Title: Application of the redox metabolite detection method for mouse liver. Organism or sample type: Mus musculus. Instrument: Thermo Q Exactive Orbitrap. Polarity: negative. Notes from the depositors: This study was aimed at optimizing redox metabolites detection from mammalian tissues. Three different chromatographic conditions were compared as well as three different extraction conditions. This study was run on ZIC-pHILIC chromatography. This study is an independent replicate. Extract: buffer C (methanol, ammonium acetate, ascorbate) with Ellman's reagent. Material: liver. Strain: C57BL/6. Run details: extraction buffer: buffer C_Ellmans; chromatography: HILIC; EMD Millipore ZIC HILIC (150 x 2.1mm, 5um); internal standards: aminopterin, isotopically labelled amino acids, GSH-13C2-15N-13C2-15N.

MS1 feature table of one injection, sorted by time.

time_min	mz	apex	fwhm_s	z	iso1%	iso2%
2.01	359.244	9.6e4	9	1	24	-
2.01	88.040	6.9e4	91	-	-	-
2.01	378.074	6.6e4	9	-	-	-
2.03	595.290	9.3e4	12	1	36	-
2.03	231.139	7.4e4	9	-	-	-
2.03	354.103	4.4e4	9	-	-	-
2.04	371.208	6.3e5	9	1	21	-
2.04	628.328	3.9e5	15	1	36	12
2.04	524.278	3.8e5	13	1	27	-
2.04	496.274	3.2e5	12	1	28	-
2.04	500.279	3.1e5	13	1	35	-
2.04	763.566	1.8e5	28	1	45	-
2.04	210.041	1.7e5	10	-	-	-
2.04	185.155	1.7e5	19	-	-	-
2.04	606.343	1.3e5	13	1	35	-
2.04	240.161	9.3e4	8	-	-	-
2.04	269.176	9.0e4	9	-	-	-
2.04	612.392	5.9e4	15	-	-	-
2.04	455.317	5.7e4	12	1	39	-
2.04	351.055	5.6e4	9	-	-	-
2.04	357.265	5.4e4	13	-	-	-
2.04	673.485	5.0e4	37	-	-	-
2.04	804.554	4.6e4	7	-	-	-
2.04	183.139	4.5e4	10	-	-	-
2.04	179.108	4.2e4	6	-	-	-
2.04	502.292	4.2e4	4	-	-	-
2.04	283.192	4.1e4	10	-	-	-
2.04	131.035	4.1e4	10	-	-	-
2.06	571.291	2.7e5	13	1	33	-
2.06	477.282	4.4e4	13	-	-	-
2.06	481.236	4.3e4	15	1	49	-
2.06	510.254	3.9e4	18	-	-	-
2.06	438.271	1.2e5	18	-	-	-
2.06	461.268	5.0e4	14	-	-	-
2.06	598.374	4.7e4	10	-	-	-
2.06	518.325	4.6e4	13	-	-	-
2.06	485.292	4.3e4	10	-	-	-
2.09	226.145	9.7e4	9	-	-	-
2.09	185.118	6.3e4	49	-	-	-
2.09	631.352	5.7e4	15	-	-	-
2.09	253.145	4.6e4	11	-	-	-
2.09	197.118	3.9e4	7	-	-	-
2.11	239.165	4.3e4	10	-	-	-
2.11	478.295	6.3e5	15	1	28	-
2.11	437.268	5.6e5	15	-	-	-
2.11	604.327	5.3e5	15	1	37	-
2.11	433.237	3.3e5	15	1	25	-
2.11	501.323	2.3e5	13	1	31	7
2.11	476.279	1.8e5	13	-	-	-
2.11	316.042	1.6e5	8	1	17	44
2.11	169.124	1.4e5	9	-	-	-
2.11	151.040	1.2e5	154	-	-	-
2.11	450.263	1.1e5	13	1	26	-
2.11	463.283	9.4e4	14	-	-	-
2.11	522.357	6.1e4	15	1	40	-
2.11	387.240	5.0e4	13	-	-	-
2.11	349.003	4.9e4	6	-	-	-
2.11	540.331	4.5e4	15	-	-	-
2.11	180.019	4.2e4	15	-	-	-
2.11	602.311	4.2e4	15	-	-	-
2.11	71.014	4.0e4	7	-	-	-
2.11	460.330	3.8e4	17	-	-	-
2.11	460.257	3.8e4	7	-	-	-
2.11	170.028	3.8e4	7	-	-	-
2.13	570.343	9.2e4	16	1	29	-
2.13	457.236	8.5e4	18	-	-	-
2.13	407.221	6.2e4	16	-	-	-
2.14	165.041	6.3e5	18	-	-	-
2.14	435.252	6.0e5	16	1	20	-
2.14	135.971	5.7e5	30	-	-	-
2.14	243.992	2.6e5	7	-	-	-
2.14	554.312	2.3e5	15	1	28	-
2.14	468.250	9.0e4	12	-	-	-
2.14	196.025	8.0e4	9	-	-	-
2.14	243.103	7.5e4	6	-	-	-
2.14	431.218	6.7e4	15	-	-	-
2.14	379.141	6.1e4	6	-	-	-
2.14	419.048	5.1e4	9	-	-	-
2.14	183.103	4.9e4	34	-	-	-
2.14	492.310	4.0e4	12	-	-	-
2.15	494.326	2.3e5	16	1	25	-
2.15	471.312	1.4e5	15	1	30	-
2.16	558.333	4.8e5	15	1	15	-
2.16	459.252	7.0e4	15	-	-	-
2.16	166.041	6.3e4	19	-	-	-
2.16	169.087	4.8e4	21	-	-	-
2.16	224.083	4.1e4	14	-	-	-
2.16	457.333	4.0e4	16	1	21	-
2.16	167.038	3.8e4	10	-	-	-
2.16	152.996	3.8e4	15	-	-	-
2.18	250.064	3.8e4	9	-	-	-
2.19	578.311	6.8e4	17	-	-	-
2.19	149.010	5.0e4	13	-	-	-
2.20	412.118	3.2e5	9	1	23	31
2.21	200.129	2.8e5	10	1	9	-
2.21	464.278	9.7e4	12	-	-	-
2.21	233.076	8.2e4	10	-	-	-
2.21	488.311	6.2e4	19	-	-	-
2.21	337.039	5.6e4	7	-	-	-
2.21	242.140	5.2e4	6	-	-	-
2.21	297.673	5.1e4	9	-	-	-
2.21	556.372	4.6e4	16	-	-	-
2.21	145.124	4.5e4	151	-	-	-
2.21	105.989	4.2e4	54	-	-	-
2.21	790.539	4.1e4	7	-	-	-
2.21	489.323	4.1e4	19	1	48	-
2.23	76.970	2.7e5	84	-	-	-
2.23	242.176	1.3e5	7	1	14	-
2.23	277.156	7.1e4	8	-	-	-
2.23	363.218	4.6e4	6	-	-	-
2.23	296.164	4.6e4	9	-	-	-
2.25	487.307	2.0e5	18	-	-	-
2.25	297.172	1.3e5	13	-	-	-
2.25	249.070	3.9e4	12	-	-	-
2.26	361.203	2.6e5	7	1	20	-
2.26	345.208	1.2e5	11	1	28	-
2.26	431.231	1.1e5	7	1	20	-
2.26	242.160	7.8e4	6	-	-	-
2.26	305.161	6.4e4	9	-	-	-
2.26	893.579	3.9e4	7	-	-	-
2.28	207.058	3.0e5	12	1	14	33
2.28	186.114	2.6e5	9	-	-	-
2.28	185.987	8.1e4	12	-	-	-
2.28	288.620	7.7e4	10	2	44	-
2.28	320.151	6.0e4	9	1	14	-
2.28	187.007	5.2e4	6	-	-	-
2.28	136.040	4.7e4	16	-	-	-
2.28	305.187	4.5e4	7	-	-	-
2.30	473.328	1.1e5	15	-	-	-
2.31	129.092	3.0e5	39	1	8	-
2.31	256.155	4.5e4	11	-	-	-
2.31	159.103	4.3e4	21	-	-	-
2.33	536.266	7.3e4	10	1	33	-
2.33	135.971	5.8e5	15	-	-	-
2.33	153.019	5.0e5	7	1	7	-
2.33	221.038	4.8e5	6	1	17	36
2.33	86.000	4.0e5	79	-	-	-
2.33	243.171	1.3e5	7	1	5	-
2.33	312.055	9.1e4	10	-	-	-
2.33	514.325	4.9e4	12	-	-	-
2.33	252.080	4.7e4	6	-	-	-
2.33	155.000	4.0e4	9	-	-	-
2.33	99.045	3.8e4	15	-	-	-
2.33	194.082	3.8e4	13	-	-	-
2.36	268.155	8.6e4	6	1	6	-
2.38	257.176	7.1e4	9	-	-	-
2.38	145.077	1.3e5	13	-	-	-
2.38	207.012	1.2e5	9	-	-	-
2.38	185.028	1.1e5	9	-	-	-
2.38	264.636	6.1e4	6	-	-	-
2.38	216.124	5.9e4	6	-	-	-
2.38	149.994	5.1e4	27	-	-	-
2.38	161.009	4.3e4	21	-	-	-
2.38	149.000	4.3e4	18	-	-	-
2.40	349.239	4.2e4	9	-	-	-
2.41	210.023	7.8e4	6	-	-	-
2.41	228.124	7.6e4	6	-	-	-
2.41	278.107	7.0e4	4	-	-	-
2.41	255.364	5.2e4	9	-	-	-
2.41	378.242	4.6e4	7	-	-	-
2.41	220.019	4.4e4	12	-	-	-
2.41	263.140	3.8e4	7	-	-	-
2.41	383.084	3.8e4	6	-	-	-
2.43	391.604	5.0e4	7	2	46	-
2.43	528.689	4.0e4	6	-	-	-
2.43	161.036	6.1e5	7	-	-	-
2.43	138.020	4.3e5	12	1	7	-
2.43	192.013	3.5e5	6	-	-	-
2.43	127.985	2.4e5	7	-	-	-
2.43	514.673	1.8e5	6	2	48	-
2.43	236.002	1.8e5	6	-	-	-
2.43	329.668	1.2e5	6	2	41	-
2.43	126.996	1.2e5	7	-	-	-
2.43	365.234	1.1e5	8	1	28	-
2.43	182.046	1.1e5	7	-	-	-
2.43	143.980	1.0e5	7	-	-	-
2.43	279.992	9.9e4	6	-	-	-
2.43	197.013	9.2e4	6	-	-	-
2.43	178.984	9.0e4	9	-	-	-
2.43	251.086	8.7e4	7	-	-	-
2.43	206.004	8.7e4	6	-	-	-
2.43	277.029	8.6e4	6	-	-	-
2.43	242.140	7.9e4	4	-	-	-
2.43	525.665	7.7e4	7	2	54	-
2.43	347.223	7.4e4	10	1	26	-
2.43	525.161	4.4e4	7	-	-	-
2.43	342.989	4.0e4	5	-	-	-
2.43	322.779	3.9e4	8	3	95	-
2.45	428.112	6.1e5	5	1	21	30
2.45	344.036	3.6e5	6	2	32	-
2.45	229.156	1.8e5	6	1	15	-
2.45	503.982	1.4e5	5	1	18	-
2.45	513.665	1.0e5	6	2	48	-
2.45	315.023	7.7e4	6	2	36	-
2.45	234.697	7.6e4	5	3	37	-
2.45	473.146	7.5e4	4	1	47	-
2.45	513.161	4.2e4	6	-	-	-
2.45	413.066	3.9e4	3	-	-	-
2.46	206.082	6.0e5	7	1	17	-
2.46	178.966	5.7e5	7	-	-	-
2.46	202.109	4.4e5	6	-	-	-
2.46	236.093	3.5e5	4	1	10	-
2.46	399.086	3.2e5	6	1	20	37
2.46	135.057	2.6e5	6	-	-	-
2.46	141.983	2.3e5	7	-	-	-
2.46	204.067	2.1e5	6	-	-	-
2.46	193.036	1.6e5	7	-	-	-
2.46	152.989	1.6e5	10	-	-	-
2.46	168.013	1.5e5	10	-	-	-
2.46	127.113	1.5e5	7	-	-	-
2.46	112.986	1.4e5	162	-	-	-
2.46	500.658	1.3e5	5	-	-	-
2.46	170.082	1.2e5	6	-	-	-
2.46	209.990	1.0e5	9	-	-	-
2.46	264.043	9.4e4	6	-	-	-
2.46	407.281	9.3e4	4	1	19	-
2.46	501.666	8.6e4	7	2	79	-
2.46	149.061	7.3e4	7	-	-	-
2.46	530.280	7.0e4	7	1	41	-
2.46	295.609	6.5e4	3	-	-	-
2.46	297.111	6.1e4	3	-	-	-
2.46	379.213	5.7e4	7	-	-	-
2.46	382.551	5.4e4	7	-	-	-
2.46	387.203	5.2e4	4	-	-	-
2.46	377.589	4.6e4	6	-	-	-
2.46	401.219	4.4e4	4	-	-	-
2.46	384.596	4.4e4	4	-	-	-
2.46	349.203	3.9e4	4	-	-	-
2.46	485.634	3.8e4	5	1	47	-
2.46	241.145	3.8e4	21	-	-	-
2.46	312.996	3.7e4	4	-	-	-
2.51	129.056	1.3e5	181	-	-	-
2.51	892.575	4.0e4	9	-	-	-
2.53	172.991	5.9e5	9	1	5	-
2.53	137.025	5.6e4	18	-	-	-
2.56	138.020	4.2e5	6	-	-	-
2.56	222.027	1.7e5	16	-	-	-
2.56	394.966	5.8e4	4	-	-	-
2.58	277.129	1.8e5	21	1	17	-
2.61	178.984	7.0e4	21	-	-	-
2.61	131.035	4.5e4	30	-	-	-
2.61	165.056	4.0e4	18	-	-	-
2.63	80.965	1.2e5	180	-	-	-
2.63	171.066	4.6e4	76	-	-	-
2.63	113.061	4.1e4	49	-	-	-
2.63	163.113	4.0e4	70	-	-	-
2.66	131.071	1.7e5	19	-	-	-
2.66	130.087	5.8e4	25	-	-	-
2.68	158.082	4.4e5	21	-	-	-
2.68	149.000	1.0e5	12	-	-	-
2.68	179.000	9.2e4	36	-	-	-
2.71	178.984	9.6e4	7	-	-	-
2.71	192.067	6.5e4	19	-	-	-
2.71	210.023	5.7e4	15	-	-	-
2.73	135.971	5.3e5	9	-	-	-
2.73	178.984	9.0e4	18	-	-	-
2.73	148.988	4.4e4	10	-	-	-
2.76	236.048	2.6e5	21	1	13	29
2.76	253.051	8.3e4	11	-	-	-
2.76	179.992	7.7e4	57	-	-	-
2.76	244.986	4.6e4	9	-	-	-
2.78	138.020	4.6e5	13	-	-	-
2.78	227.140	4.2e4	14	-	-	-
2.78	159.086	4.1e4	19	-	-	-
2.81	261.937	2.3e5	12	-	-	-
2.81	322.908	1.1e5	5	-	-	-
2.81	154.948	5.1e4	16	-	-	-
2.81	232.925	3.8e4	3	-	-	-
2.83	195.004	1.8e5	73	-	-	-
2.83	126.012	1.1e5	13	-	-	-
2.83	83.014	5.5e4	15	-	-	-
2.83	75.009	4.4e4	91	-	-	-
2.83	219.969	4.2e4	42	-	-	-
2.83	397.948	4.2e4	12	-	-	-
2.86	188.986	4.2e5	12	1	6	-
2.86	149.994	5.8e4	12	-	-	-
2.86	93.001	4.2e4	49	-	-	-
2.91	428.112	2.8e5	23	-	-	-
2.91	296.617	2.5e5	37	-	-	-
2.91	179.000	9.8e4	29	-	-	-
2.93	121.030	3.8e5	85	-	-	-
2.93	297.098	1.5e5	18	-	-	-
2.93	156.067	1.4e5	18	-	-	-
2.93	122.025	5.9e4	171	-	-	-
2.93	144.030	5.8e4	20	-	-	-
2.93	122.968	4.8e4	58	-	-	-
2.96	188.093	1.3e5	18	-	-	-
2.96	178.984	9.3e4	12	-	-	-
2.96	430.109	8.9e4	23	-	-	-
2.96	148.024	5.6e4	49	-	-	-
2.96	170.028	3.9e4	34	-	-	-
2.96	116.080	3.8e4	34	-	-	-
2.98	297.119	7.7e4	26	-	-	-
2.98	190.054	2.8e5	17	-	-	-
2.98	178.051	1.8e5	15	-	-	-
2.98	429.116	6.5e4	21	-	-	-
2.98	148.988	5.0e4	5	-	-	-
2.98	293.151	4.3e4	24	-	-	-
2.98	151.993	3.9e4	49	-	-	-
3.01	117.056	2.2e5	6	-	-	-
3.01	122.007	1.8e5	67	-	-	-
3.01	228.010	1.4e5	14	-	-	-
3.03	417.120	7.7e4	17	-	-	-
3.03	269.080	5.4e4	27	-	-	-
3.03	188.939	5.2e4	27	-	-	-
3.03	454.318	4.3e4	38	1	45	-
3.03	449.970	3.9e4	33	-	-	-
3.05	307.960	2.3e5	42	-	-	-
3.06	147.020	5.9e5	73	-	-	-
3.06	86.000	3.6e5	31	-	-	-
3.06	194.011	3.4e5	72	-	-	-
3.06	150.002	2.5e5	67	-	-	-
3.06	154.943	2.3e5	19	-	-	-
3.06	136.994	2.2e5	70	1	9	-
3.06	381.970	2.1e5	15	1	15	8
3.06	468.954	2.0e5	35	-	-	-
3.06	114.936	1.6e5	12	-	-	-
3.06	96.977	1.0e5	106	-	-	-
3.06	163.908	8.1e4	15	-	-	-
3.06	123.902	7.8e4	22	-	-	-
3.06	165.993	6.8e4	67	-	-	-
3.06	284.957	6.1e4	24	-	-	-
3.06	204.913	6.0e4	36	-	-	-
3.06	126.976	5.4e4	39	-	-	-
3.06	185.082	5.0e4	90	-	-	-
3.06	194.949	5.0e4	22	-	-	-
3.06	218.985	4.8e4	22	-	-	-
3.06	159.103	4.8e4	18	-	-	-
3.06	165.906	4.2e4	12	-	-	-
3.08	105.936	1.2e5	18	-	-	-
3.08	156.941	9.0e4	20	-	-	-
3.08	130.931	8.9e4	17	-	-	-
3.08	116.935	8.0e4	16	-	-	-
3.08	290.979	4.5e4	10	-	-	-
3.08	132.929	4.3e4	17	-	-	-
3.08	146.966	4.2e4	9	-	-	-
3.11	121.030	4.4e5	37	1	9	-
3.11	262.974	6.0e4	28	-	-	-
3.11	306.964	5.1e4	27	-	-	-
3.11	140.978	4.5e4	52	-	-	-
3.13	107.934	5.3e4	28	-	-	-
3.13	170.001	5.2e4	12	-	-	-
3.13	139.023	4.3e4	46	-	-	-
3.13	127.015	4.1e4	13	-	-	-
3.13	128.939	4.1e4	18	-	-	-
3.16	448.966	1.8e5	45	-	-	-
3.16	95.980	1.8e5	186	-	-	-
3.16	116.960	1.4e5	184	-	-	-
3.16	245.093	5.7e4	13	-	-	-
3.16	381.229	4.9e4	23	-	-	-
3.16	201.113	3.9e4	20	-	-	-
3.16	103.999	3.8e4	9	-	-	-
3.18	117.056	5.8e5	15	-	-	-
3.18	135.971	5.7e5	9	-	-	-
3.18	178.984	1.0e5	18	-	-	-
3.18	121.983	5.8e4	64	-	-	-
3.18	275.988	5.7e4	12	-	-	-
3.18	305.212	4.0e4	54	-	-	-
3.21	367.971	1.7e5	13	-	-	-
3.21	396.086	5.4e4	21	1	10	16
3.21	276.981	4.4e4	4	-	-	-
3.23	126.968	4.5e5	6	-	-	-
3.23	274.984	3.9e5	16	-	-	-
3.23	101.061	2.0e5	112	-	-	-
3.23	150.986	1.1e5	18	-	-	-
3.23	167.989	8.8e4	16	-	-	-
3.23	201.125	6.1e4	21	-	-	-
3.23	458.610	3.8e4	3	-	-	-
3.26	99.009	1.7e5	22	-	-	-
3.26	459.913	1.1e5	19	-	-	-
3.26	178.985	9.2e4	16	-	-	-
3.26	146.028	6.3e4	15	-	-	-
3.26	198.954	4.5e4	55	-	-	-
3.26	187.098	4.1e4	51	-	-	-
3.28	165.019	2.3e5	184	-	-	-
3.28	123.009	1.6e5	6	-	-	-
3.28	208.046	1.3e5	18	-	-	-
3.28	101.024	1.1e5	180	-	-	-
3.28	120.009	1.0e5	70	-	-	-
3.28	87.009	7.0e4	174	-	-	-
3.28	166.041	4.2e4	52	-	-	-
3.28	204.976	4.1e4	6	-	-	-
3.28	270.008	4.0e4	12	-	-	-
3.31	161.989	3.3e5	72	-	-	-
3.31	460.905	1.0e5	21	-	-	-
3.31	417.097	9.3e4	19	-	-	-
3.31	165.997	8.5e4	70	-	-	-
3.31	180.996	7.4e4	45	-	-	-
3.31	322.980	7.1e4	19	-	-	-
3.31	176.039	6.9e4	16	-	-	-
3.31	133.995	6.9e4	58	-	-	-
3.31	74.025	3.9e4	12	-	-	-
3.33	231.135	4.8e4	16	-	-	-
3.33	458.910	6.0e5	21	-	-	-
3.36	248.079	2.3e5	14	-	-	-
3.36	170.010	2.1e5	16	-	-	-
3.36	124.991	1.9e5	13	-	-	-
3.36	488.912	8.7e4	9	-	-	-
3.36	131.035	6.6e4	19	-	-	-
3.36	168.013	5.9e4	10	-	-	-
